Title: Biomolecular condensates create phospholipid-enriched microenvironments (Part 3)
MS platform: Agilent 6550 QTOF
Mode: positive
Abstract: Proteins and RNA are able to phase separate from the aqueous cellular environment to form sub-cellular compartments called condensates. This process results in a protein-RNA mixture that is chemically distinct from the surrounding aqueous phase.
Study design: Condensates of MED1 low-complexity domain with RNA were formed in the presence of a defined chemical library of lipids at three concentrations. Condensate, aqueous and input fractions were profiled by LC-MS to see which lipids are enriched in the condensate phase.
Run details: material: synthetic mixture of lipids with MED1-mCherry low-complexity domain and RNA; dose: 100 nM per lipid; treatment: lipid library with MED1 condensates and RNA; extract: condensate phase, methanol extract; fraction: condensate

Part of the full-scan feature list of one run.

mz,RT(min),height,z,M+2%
399.355,17.63,2.0e3,-,-
137.095,17.63,1.7e3,-,-
296.211,17.64,5.1e3,-,-
289.245,17.64,3.6e3,-,-
387.978,17.64,3.0e3,-,-
261.221,17.64,2.5e3,-,-
314.238,17.64,2.4e3,-,-
233.190,17.64,2.4e3,-,-
115.086,17.64,2.3e3,-,-
231.137,17.64,1.8e3,-,-
474.269,17.66,3.4e3,-,-
275.257,17.66,3.2e3,-,-
421.326,17.66,2.4e3,-,-
286.209,17.66,2.4e3,-,-
529.925,17.66,2.2e3,-,-
102.091,17.66,2.1e3,-,-
357.274,17.68,4.3e3,-,-
210.192,17.68,2.7e3,-,-
245.185,17.68,2.5e3,-,-
230.176,17.68,2.2e3,-,-
355.293,17.69,5.0e3,-,-
211.132,17.69,3.0e3,-,-
278.263,17.69,2.3e3,-,-
349.271,17.71,3.8e3,-,-
331.221,17.71,2.8e3,-,-
303.268,17.71,2.8e3,-,-
344.220,17.71,2.0e3,-,-
115.040,17.71,2.0e3,-,-
133.097,17.73,1.5e4,-,-
345.201,17.73,3.1e3,-,-
265.214,17.73,2.8e3,-,-
314.241,17.73,2.5e3,-,-
554.991,17.73,1.8e3,-,-
375.215,17.74,3.9e3,-,-
226.188,17.74,3.3e3,-,-
239.089,17.74,2.6e3,-,-
336.077,17.74,2.4e3,-,-
259.166,17.76,3.2e3,-,-
309.280,17.76,2.5e3,-,-
287.124,17.76,2.0e3,-,-
273.216,17.78,2.6e3,-,-
145.099,17.78,2.3e3,-,-
299.223,17.79,6.9e3,1,-
275.236,17.79,2.8e3,-,-
718.082,17.81,3.5e3,-,-
355.323,17.81,1.9e3,-,-
437.190,17.81,1.7e3,-,-
322.294,17.81,1.7e3,-,-
341.240,17.83,3.2e3,-,-
339.159,17.83,2.5e3,-,-
301.213,17.84,5.7e3,-,-
283.263,17.84,5.4e3,-,-
361.047,17.84,3.2e3,-,-
231.095,17.84,2.1e3,-,-
740.063,17.86,3.5e3,-,-
361.197,17.86,2.6e3,-,-
245.190,17.86,2.5e3,-,-
210.157,17.86,1.9e3,-,-
374.063,17.88,5.6e3,-,-
197.118,17.88,2.0e3,-,-
377.302,17.88,1.8e3,-,-
147.113,17.89,4.0e4,1,-
299.227,17.89,6.4e3,-,-
280.207,17.89,2.7e3,-,-
319.187,17.89,2.1e3,-,-
245.079,17.89,2.0e3,-,-
292.960,17.91,3.3e3,-,-
531.003,17.91,2.9e3,-,-
235.203,17.91,2.8e3,-,-
290.146,17.91,2.2e3,-,-
271.226,17.93,3.4e3,-,-
328.252,17.93,2.5e3,-,-
323.258,17.93,2.5e3,-,-
326.939,17.93,2.5e3,-,-
233.190,17.93,2.2e3,-,-
357.311,17.93,2.0e3,-,-
215.164,17.93,1.9e3,-,-
231.136,17.93,1.8e3,-,-
301.250,17.93,1.8e3,-,-
501.006,17.94,6.2e3,-,-
313.064,17.94,5.7e3,-,-
355.293,17.94,4.0e3,-,-
208.170,17.94,3.0e3,-,-
155.077,17.94,2.8e3,-,-
278.263,17.94,1.9e3,-,-
128.954,17.96,9.1e3,-,-
120.987,17.96,8.7e3,-,-
167.079,17.96,5.3e3,-,-
313.274,17.96,3.9e3,-,-
451.317,17.96,2.8e3,-,-
443.000,17.96,2.3e3,-,-
338.065,17.98,2.3e4,-,-
433.005,17.98,1.4e4,-,-
739.062,17.98,1.1e4,-,-
343.257,17.98,3.9e3,-,-
559.048,17.98,3.4e3,-,-
226.188,17.98,3.0e3,-,-
331.025,17.98,2.3e3,-,-
319.151,17.98,2.1e3,-,-
218.139,17.98,2.0e3,-,-
327.254,17.99,9.7e3,-,-
153.063,17.99,7.2e3,-,-
299.256,17.99,4.1e3,-,-
213.112,17.99,2.9e3,-,-
202.991,17.99,2.9e3,-,-
361.162,17.99,2.4e3,-,-
250.185,17.99,2.2e3,-,-
231.095,17.99,2.1e3,-,-
373.268,17.99,2.1e3,-,-
266.181,17.99,1.8e3,-,-
351.002,18.01,3.3e4,1,-
177.014,18.01,2.3e4,-,-
485.011,18.01,6.8e3,-,-
253.107,18.01,4.1e3,-,-
391.210,18.01,3.6e3,-,-
318.915,18.01,2.4e3,-,-
762.045,18.01,2.3e3,-,-
303.268,18.01,2.2e3,-,-
230.176,18.01,2.2e3,-,-
243.164,18.01,2.0e3,-,-
675.467,18.01,1.9e3,-,-
395.253,18.01,1.8e3,-,-
226.988,18.02,2.0e4,-,-
783.026,18.02,6.9e3,-,-
457.042,18.02,5.3e3,-,-
515.008,18.02,4.6e3,-,-
598.955,18.02,3.6e3,-,-
266.915,18.02,2.8e3,-,-
323.255,18.02,2.7e3,-,-
228.985,18.02,2.4e3,-,-
211.171,18.02,2.2e3,-,-
300.987,18.02,2.1e3,-,-
519.156,18.02,2.0e3,-,-
280.247,18.02,2.0e3,-,-
583.008,18.02,2.0e3,-,-
385.342,18.02,1.9e3,-,-
401.265,18.02,1.8e3,-,-
275.197,18.02,1.7e3,-,-
241.004,18.04,2.0e4,-,-
381.165,18.04,1.7e4,-,-
159.001,18.04,1.1e4,-,-
493.040,18.04,3.7e3,-,-
323.007,18.04,3.7e3,-,-
287.232,18.04,3.2e3,-,-
298.243,18.04,2.9e3,-,-
354.239,18.04,2.9e3,-,-
275.236,18.04,2.8e3,-,-
404.011,18.04,2.4e3,-,-
345.167,18.06,1.0e4,-,-
62.981,18.06,8.0e3,-,-
449.000,18.06,5.4e3,-,-
314.238,18.06,2.8e3,-,-
245.078,18.06,2.6e3,-,-
183.970,18.06,2.0e3,-,-
76.997,18.07,1.4e4,-,-
221.148,18.07,1.2e4,-,-
366.997,18.07,6.4e3,-,-
184.968,18.07,6.4e3,-,-
275.126,18.07,3.7e3,-,-
369.304,18.07,3.4e3,-,-
204.122,18.07,3.2e3,-,-
404.922,18.07,3.0e3,-,-
257.075,18.07,2.6e3,-,-
233.190,18.07,2.5e3,-,-
309.278,18.07,2.5e3,-,-
162.941,18.07,2.5e3,-,-
363.287,18.07,2.2e3,-,-
284.994,18.09,1.5e4,-,-
265.142,18.09,4.7e3,-,-
731.096,18.09,4.4e3,-,-
576.973,18.09,4.1e3,-,-
341.020,18.09,3.8e3,-,-
123.081,18.09,2.4e3,-,-
487.302,18.09,2.2e3,-,-
181.122,18.09,2.0e3,-,-
88.978,18.11,5.8e3,-,-
437.153,18.11,5.5e3,-,-
463.029,18.11,5.4e3,-,-
258.949,18.11,5.0e3,-,-
554.991,18.11,2.4e3,-,-
386.968,18.11,2.0e3,-,-
292.278,18.11,2.0e3,-,-
270.002,18.12,1.6e4,1,-
105.996,18.12,1.1e4,-,-
397.160,18.12,1.0e4,1,-
382.028,18.12,7.7e3,-,-
217.106,18.12,4.1e3,-,-
222.962,18.12,3.9e3,-,-
300.939,18.12,3.8e3,-,-
254.982,18.12,3.3e3,-,-
256.999,18.12,2.8e3,-,-
235.204,18.12,2.7e3,-,-
290.146,18.12,2.4e3,-,-
273.109,18.12,2.3e3,-,-
463.168,18.14,3.0e3,-,-
775.060,18.14,2.9e3,-,-
271.200,18.14,2.8e3,-,-
264.246,18.14,2.7e3,-,-
106.996,18.14,2.5e3,-,-
328.255,18.14,2.4e3,-,-
